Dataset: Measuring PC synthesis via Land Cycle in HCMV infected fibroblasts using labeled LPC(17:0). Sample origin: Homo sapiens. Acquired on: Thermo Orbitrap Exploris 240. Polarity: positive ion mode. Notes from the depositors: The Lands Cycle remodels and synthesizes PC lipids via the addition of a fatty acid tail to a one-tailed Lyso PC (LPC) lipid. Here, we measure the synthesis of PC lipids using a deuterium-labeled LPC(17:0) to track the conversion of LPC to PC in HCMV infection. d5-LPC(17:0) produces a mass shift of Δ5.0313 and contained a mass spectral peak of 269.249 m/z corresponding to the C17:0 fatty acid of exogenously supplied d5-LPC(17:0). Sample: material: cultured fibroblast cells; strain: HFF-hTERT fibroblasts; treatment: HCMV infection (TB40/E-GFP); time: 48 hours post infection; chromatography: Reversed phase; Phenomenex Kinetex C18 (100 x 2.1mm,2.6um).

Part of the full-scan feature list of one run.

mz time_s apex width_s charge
467.221 1594 2.9e4 7 -
217.107 1594 2.5e4 9 -
725.366 1595 5.5e4 7 -
302.305 1595 4.4e4 13 -
748.542 1595 3.5e4 15 -
609.881 1595 3.1e4 7 -
521.829 1595 4.2e4 5 -
512.264 1595 3.1e4 29 -
455.377 1595 2.4e4 5 -
720.411 1596 6.0e4 7 1
514.395 1596 4.9e4 12 -
543.842 1596 3.7e4 9 2
732.547 1596 3.6e4 17 -
535.397 1596 3.3e4 5 -
627.235 1596 3.0e4 18 -
455.288 1596 2.8e4 9 -
503.356 1597 4.8e4 12 -
602.447 1597 3.8e4 14 -
430.888 1597 2.9e4 18 -
717.440 1597 2.8e4 15 -
290.269 1597 2.8e4 17 -
488.337 1597 2.7e4 18 -
299.163 1597 2.5e4 31 -
499.816 1597 2.5e4 8 -
493.258 1597 2.4e4 11 -
357.147 1597 5.7e4 11 -
892.542 1597 5.3e4 10 1
936.568 1597 5.0e4 9 1
472.217 1597 4.2e4 18 -
768.413 1597 3.7e4 4 -
431.243 1597 3.7e4 9 -
980.594 1597 3.4e4 11 -
477.301 1597 2.9e4 11 -
349.181 1597 2.6e4 12 -
449.273 1597 2.6e4 9 -
558.421 1598 6.0e4 18 -
249.185 1598 4.0e4 15 -
361.222 1598 3.2e4 15 -
705.519 1598 3.1e4 10 -
327.078 1599 5.6e4 13 -
